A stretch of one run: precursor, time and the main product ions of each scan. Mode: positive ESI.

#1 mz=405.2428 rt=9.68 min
121.1004  199; 149.1370  166; 163.1491  219; 177.0531  184; 189.0556  765; 201.0558  173; 203.1815  178; 243.1018  398; 244.1056  176; 255.1016  672; 257.1149  181; 269.1172  305; 281.1204  151; 405.2449  999

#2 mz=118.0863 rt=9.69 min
116.9726  71; 117.9602  135; 118.0861  999

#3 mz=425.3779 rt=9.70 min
137.1326  149; 189.1651  191; 199.1496  155; 203.1809  188; 213.1702  152; 215.1808  155; 247.2043  231; 269.2241  243; 285.2142  173; 287.2355  370; 315.2683  210; 379.0722  243; 407.3649  273; 425.3819  999

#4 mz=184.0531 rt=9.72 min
117.9690  203; 120.8794  459; 128.0620  243; 129.0736  621; 141.9528  243; 157.0642  405; 159.9721  500; 161.0155  283; 161.0366  513; 161.9686  243; 162.1048  310; 170.0446  999; 174.9694  324; 179.0412  257

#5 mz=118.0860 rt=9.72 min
96.9957  94; 105.0139  59; 112.9448  68; 118.0875  999

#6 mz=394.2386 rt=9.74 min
121.0287  999; 141.9882  30; 148.0817  26; 150.9776  31; 175.1018  23; 190.0954  26; 243.1074  29; 289.0432  28; 326.1777  152; 331.7584  25; 337.1232  24; 369.2830  32; 377.1075  24; 394.2364  215

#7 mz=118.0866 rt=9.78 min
94.9366  73; 118.0863  999

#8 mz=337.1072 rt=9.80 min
85.1018  102; 108.0805  97; 146.0225  124; 157.1017  110; 163.1464  203; 204.0962  124; 229.0831  208; 249.1149  133; 259.8896  133; 263.1610  133; 294.1469  177; 295.0984  141; 308.1064  150; 337.1059  999

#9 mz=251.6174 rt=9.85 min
105.0326  92; 159.0411  123; 167.9916  115; 177.0454  115; 197.1010  108; 198.0592  85; 198.7614  100; 228.0897  377; 229.0934  177; 231.1052  196; 240.1089  999; 241.1143  181; 249.1188  711; 249.2450  96

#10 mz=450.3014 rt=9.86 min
163.1501  176; 189.0566  999; 190.0583  227; 215.0779  270; 229.0862  188; 255.1008  709; 269.1113  282; 281.1134  188; 288.0853  204; 345.1425  208; 405.2390  701; 406.2443  231; 412.2048  513; 421.2068  259

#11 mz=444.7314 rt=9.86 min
177.0511  103; 231.0982  193; 403.1884  242; 404.1969  234; 424.2193  999; 424.4411  165; 424.7200  990; 425.2206  257; 425.7283  120; 433.2226  382; 433.7299  165; 434.2284  116; 442.7257  109; 443.1956  195

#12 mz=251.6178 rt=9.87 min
117.9778  103; 145.1034  173; 177.0539  127; 178.0502  325; 192.0824  206; 198.0690  156; 209.1039  111; 219.1109  111; 221.0057  115; 228.0856  115; 230.1024  136; 240.1127  999; 248.0922  132; 249.1121  625

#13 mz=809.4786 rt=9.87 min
163.1473  87; 189.0559  201; 190.0576  62; 243.1022  64; 255.1017  326; 269.1181  139; 403.1895  410; 404.1932  111; 405.2431  999; 406.2481  291; 407.2516  72; 427.2251  928; 428.2265  250; 429.2302  86

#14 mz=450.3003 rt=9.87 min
107.0897  192; 189.0545  363; 245.1231  175; 255.1064  589; 267.1086  205; 269.1182  324; 288.0847  222; 345.1515  346; 354.1592  171; 405.2455  999; 406.2455  316; 412.1949  209; 412.6915  175; 450.2993  213

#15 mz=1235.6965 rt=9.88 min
427.2244  999; 428.2282  252; 429.2293  48; 831.4575  215; 832.4600  117; 833.4652  43

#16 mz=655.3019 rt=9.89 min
121.0295  36; 163.1006  37; 166.0500  36; 249.1510  39; 272.0548  63; 273.0624  148; 274.0696  213; 381.2108  103; 382.2070  79; 427.2251  999; 428.2308  195; 429.2340  44; 652.2535  165; 653.2686  80

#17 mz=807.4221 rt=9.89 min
121.1034  175; 163.1439  128; 171.0282  155; 255.0982  504; 269.1147  161; 326.0721  135; 403.1370  198; 403.1914  404; 405.2413  370; 406.2048  121; 427.2234  999; 428.2215  239; 516.1792  145; 625.4591  151

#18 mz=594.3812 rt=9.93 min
163.1475  33; 242.1146  31; 317.6696  27; 321.7062  25; 330.2302  27; 345.2460  25; 351.6641  25; 363.2064  36; 393.7718  33; 427.2235  46; 447.2114  30; 586.3853  32; 592.4233  31; 594.3809  999

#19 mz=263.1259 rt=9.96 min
159.0392  283; 168.0440  740; 177.0495  999; 186.0550  480; 187.0538  73; 188.0648  71; 222.1000  174; 227.0700  48; 231.1051  411; 240.1107  687; 249.1149  225; 252.1209  200; 261.1237  79; 263.1233  49

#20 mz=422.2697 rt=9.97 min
131.0499  79; 163.1497  389; 175.0408  80; 189.0559  729; 203.0712  133; 229.0863  111; 243.1021  273; 255.1029  999; 256.1041  106; 269.1185  523; 270.1219  94; 281.1180  188; 405.2441  499; 406.2420  78

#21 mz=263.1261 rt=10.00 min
150.0332  111; 159.0387  329; 168.0444  784; 177.0507  927; 177.2117  131; 186.0561  999; 187.0543  89; 212.0777  114; 222.0976  176; 231.1071  717; 240.1149  348; 249.1174  228; 252.1216  410; 261.1301  188

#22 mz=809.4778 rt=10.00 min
163.1488  558; 189.0549  582; 190.0613  97; 203.0690  113; 243.1027  376; 255.1035  843; 256.1035  286; 269.1194  440; 270.1282  141; 271.1367  95; 281.1160  215; 295.1312  86; 405.2440  999; 406.2499  198

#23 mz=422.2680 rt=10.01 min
131.0503  176; 163.1508  408; 187.0399  173; 189.0582  389; 203.0715  180; 243.1029  312; 255.0995  999; 267.1034  294; 269.1146  441; 281.1190  257; 376.6566  632; 377.1589  430; 405.2427  628; 406.2423  187

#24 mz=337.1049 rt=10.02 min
81.0643  117; 115.0530  117; 121.1020  117; 167.0010  166; 204.0777  130; 229.0839  211; 241.2180  144; 261.0639  203; 272.8591  126; 305.0645  130; 310.1631  135; 317.1802  257; 335.1829  999; 337.1088  977

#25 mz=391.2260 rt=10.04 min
115.9609  44; 197.0591  47; 201.0520  85; 205.1298  63; 211.0754  79; 213.0448  44; 213.0675  66; 214.0619  53; 229.0870  999; 230.0896  220; 275.0773  45; 354.1629  48; 382.6980  53; 391.2308  716

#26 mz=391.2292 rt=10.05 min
81.0685  72; 158.0383  89; 173.0985  94; 187.0384  136; 188.0527  105; 213.0259  74; 214.0650  194; 229.0853  963; 230.0865  172; 231.0860  85; 369.1163  101; 369.8781  80; 379.1121  72; 391.2289  999

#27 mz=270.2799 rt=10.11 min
105.0711  107; 131.0415  136; 132.0059  87; 135.0800  111; 161.0371  107; 175.0367  107; 177.0501  145; 177.1649  83; 205.0164  107; 229.0911  186; 254.1662  83; 255.2597  91; 260.1151  83; 270.2830  999

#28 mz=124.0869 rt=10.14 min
84.9586  88; 124.0878  999

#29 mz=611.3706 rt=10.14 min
215.1151  16; 257.0669  19; 301.6800  19; 306.6838  24; 314.6905  26; 354.2280  19; 362.2219  17; 371.2042  20; 432.7343  34; 440.7262  21; 467.2849  19; 546.8384  26; 597.8715  30; 611.3722  999

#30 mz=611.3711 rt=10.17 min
161.1347  16; 181.0998  18; 200.1464  18; 306.6764  20; 354.2144  23; 354.7105  24; 387.7344  18; 411.2676  16; 427.7455  28; 467.7881  19; 468.3137  20; 484.2938  54; 545.8203  17; 611.3713  999

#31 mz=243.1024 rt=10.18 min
131.0514  143; 159.0420  93; 173.0641  113; 175.0361  77; 189.0535  319; 198.0518  52; 201.0514  108; 203.0672  50; 213.0466  83; 215.0691  54; 218.9440  62; 220.0294  89; 232.1329  58; 243.1037  999

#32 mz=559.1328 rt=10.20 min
208.0473  11; 224.0652  16; 225.0511  16; 227.0432  10; 299.0591  19; 300.0659  18; 356.0661  11; 357.0683  21; 371.1028  22; 372.0756  11; 373.0972  32; 374.0972  15; 511.9132  11; 559.1325  999

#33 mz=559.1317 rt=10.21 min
223.0672  14; 224.0639  11; 225.0454  20; 285.0103  8; 288.0132  6; 301.0589  10; 357.0700  19; 359.0635  9; 371.0993  15; 372.1050  19; 373.1001  26; 374.0969  12; 375.0912  6; 559.1314  999

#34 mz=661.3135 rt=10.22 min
161.1382  27; 203.0336  29; 265.0847  160; 337.1018  32; 351.1581  174; 387.1922  32; 406.6809  24; 419.1396  32; 419.2189  724; 420.2253  145; 421.2281  49; 470.2169  24; 501.0781  27; 661.3154  999

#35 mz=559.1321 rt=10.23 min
223.0676  16; 224.0662  12; 225.0420  17; 225.0642  12; 226.0415  10; 285.0337  9; 286.0140  11; 300.0598  9; 301.0593  12; 357.0668  17; 371.1054  13; 373.1011  40; 375.0989  9; 559.1326  999

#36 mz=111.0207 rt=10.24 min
78.9987  54; 88.0084  330; 88.0258  70; 97.0103  999; 98.0090  241; 100.0115  192; 101.0142  130; 102.9533  57; 106.0164  485; 107.0138  84; 108.0238  76; 109.0184  127; 109.0332  73; 111.0222  154

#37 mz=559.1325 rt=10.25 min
163.9945  15; 210.9318  16; 225.0663  44; 226.0422  16; 298.0825  14; 342.2452  14; 357.0477  17; 373.1028  62; 374.1073  15; 378.3021  24; 548.0538  14; 555.7513  19; 556.3745  19; 559.1339  999

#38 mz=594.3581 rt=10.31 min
121.0293  73; 150.0541  45; 157.0639  98; 166.0503  258; 169.0641  49; 171.0812  52; 199.1123  274; 328.1942  87; 337.1051  63; 394.2401  52; 396.2542  999; 397.2567  257; 549.3027  47; 594.3546  150

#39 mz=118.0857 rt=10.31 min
116.9687  233; 117.0750  52; 117.9575  63; 118.0867  999

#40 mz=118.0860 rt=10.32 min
116.9745  275; 117.0728  69; 117.1035  36; 117.9572  102; 118.0860  999

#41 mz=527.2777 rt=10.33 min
133.0988  46; 161.1343  120; 189.0533  33; 229.0853  28; 266.0831  26; 281.0881  29; 328.3634  28; 365.1365  94; 370.1764  29; 371.1094  32; 425.2077  226; 426.2137  158; 479.8175  50; 527.2773  999

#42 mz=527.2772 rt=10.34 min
119.0828  21; 161.1305  46; 162.1370  22; 189.0516  29; 203.0739  38; 214.0560  22; 281.1188  16; 284.0746  17; 295.1471  23; 365.1382  94; 425.2101  268; 426.2127  73; 515.3052  17; 527.2778  999

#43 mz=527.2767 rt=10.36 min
161.1301  80; 189.0583  30; 202.0479  13; 243.1060  15; 265.0879  28; 281.0814  18; 365.1385  109; 366.1451  12; 367.1380  14; 425.2102  259; 426.2122  93; 509.9059  12; 525.2907  13; 527.2755  999

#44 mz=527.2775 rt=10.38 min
144.0917  41; 162.1372  52; 189.0558  73; 279.1431  50; 281.0837  50; 313.1435  57; 341.2425  40; 365.1393  71; 378.2782  42; 425.2090  252; 426.2181  80; 456.8122  49; 524.3608  55; 527.2775  999

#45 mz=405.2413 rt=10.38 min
123.1193  204; 131.0499  419; 135.1193  175; 189.0559  831; 203.0675  240; 229.0872  240; 244.1102  387; 255.1006  430; 269.1156  580; 281.1189  587; 283.1374  330; 295.1300  240; 387.2813  244; 405.2408  999

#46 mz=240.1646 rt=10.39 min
95.0831  107; 97.0993  173; 128.0597  85; 131.0030  263; 149.0109  213; 167.0253  203; 187.0397  81; 189.0579  96; 199.1323  81; 201.0594  105; 212.0885  85; 217.1458  749; 226.0981  81; 226.1538  999

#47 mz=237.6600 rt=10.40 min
98.9727  80; 99.1199  115; 127.9126  96; 130.0141  93; 131.0028  109; 149.0125  380; 167.0266  418; 172.0322  89; 190.0292  83; 195.0499  99; 208.1493  239; 217.1459  629; 226.0982  112; 226.1544  999

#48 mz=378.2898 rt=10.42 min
112.0284  110; 121.0302  145; 131.0010  71; 149.0130  73; 167.0241  76; 223.0501  170; 245.1543  99; 267.2642  107; 341.2385  183; 341.3073  219; 342.2383  78; 359.2477  263; 359.3243  149; 378.2901  999

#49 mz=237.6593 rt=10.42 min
85.0986  75; 111.1139  72; 130.9998  58; 137.1331  64; 149.0089  372; 150.0165  66; 178.1117  69; 205.1458  90; 208.1438  217; 217.1469  779; 217.2336  101; 226.1208  170; 226.1505  999; 227.9497  81

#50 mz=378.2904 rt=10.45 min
81.0701  68; 85.1065  64; 95.0848  78; 109.0978  53; 121.0299  371; 149.0128  145; 267.2715  299; 311.1661  181; 341.2379  58; 341.3024  145; 342.3105  113; 359.2500  94; 359.3127  88; 378.2918  999

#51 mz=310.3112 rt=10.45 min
83.0855  72; 97.0978  95; 100.0738  80; 100.1111  85; 111.0839  142; 114.0949  85; 123.1148  67; 151.1517  70; 213.0565  72; 217.8811  65; 280.1571  83; 287.0266  77; 294.2717  103; 310.3080  999

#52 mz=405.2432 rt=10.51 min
157.0660  29; 175.0391  43; 185.0660  41; 187.0398  45; 189.0529  55; 211.0722  64; 227.0727  70; 243.0619  32; 243.1030  452; 244.1107  77; 367.1615  29; 373.2146  43; 403.2354  29; 405.2422  999

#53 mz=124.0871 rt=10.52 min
115.9631  31; 124.0867  999

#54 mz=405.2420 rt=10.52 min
183.0824  21; 189.0585  39; 197.0634  29; 211.0717  39; 212.0749  20; 213.0460  41; 227.0741  28; 228.0729  41; 242.3000  20; 243.1010  434; 244.1066  73; 255.1046  22; 373.2120  24; 405.2427  999

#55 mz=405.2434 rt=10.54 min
155.0897  15; 173.0628  18; 213.0632  17; 213.0984  15; 227.0710  57; 243.0552  17; 243.1052  229; 244.1105  25; 281.1391  21; 283.1363  23; 293.1178  17; 307.1412  21; 348.0084  16; 405.2425  999

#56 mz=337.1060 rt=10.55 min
145.0998  53; 197.1068  47; 238.0560  77; 263.0238  47; 291.8578  50; 315.3935  136; 316.3690  88; 316.8629  71; 325.1978  109; 331.8363  56; 331.9619  71; 335.2138  50; 335.2516  62; 337.1033  999

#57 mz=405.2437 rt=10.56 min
141.0707  33; 189.0579  70; 212.0833  42; 213.0563  39; 213.0934  33; 227.0709  108; 243.1025  142; 244.1031  78; 295.1274  39; 333.1284  42; 345.2398  49; 374.2297  33; 403.2299  110; 405.2435  999

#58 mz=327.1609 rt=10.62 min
156.8913  144; 157.8584  109; 196.0461  109; 205.0526  125; 213.0593  125; 216.0671  125; 240.0675  140; 259.1048  168; 262.8964  219; 284.9156  160; 285.1086  152; 298.1902  121; 310.3074  125; 327.1573  999

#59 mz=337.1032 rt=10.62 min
114.9375  81; 135.1116  99; 162.1366  75; 177.0430  72; 245.0769  96; 255.1512  69; 290.8861  84; 296.0086  81; 306.0304  105; 319.2957  108; 324.1907  120; 326.8775  75; 333.8641  84; 337.1050  999

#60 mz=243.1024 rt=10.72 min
109.1006  74; 131.0508  201; 161.0610  96; 171.0478  94; 175.0312  69; 177.0554  89; 187.0393  163; 189.0547  496; 201.0601  134; 211.0729  69; 212.0959  89; 213.0573  118; 239.9279  76; 243.1045  999

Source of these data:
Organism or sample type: Citrus sinensis
MS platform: maXis 4G
Preparation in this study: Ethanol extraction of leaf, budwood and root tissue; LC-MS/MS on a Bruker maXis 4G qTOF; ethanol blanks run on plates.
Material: Roots
Genotype: rootstock Sour Orange
Setting: orchard grove
Extract: ethanol
Disease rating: 2
Strain: Parson Brown scion
Health: Survivor
Project: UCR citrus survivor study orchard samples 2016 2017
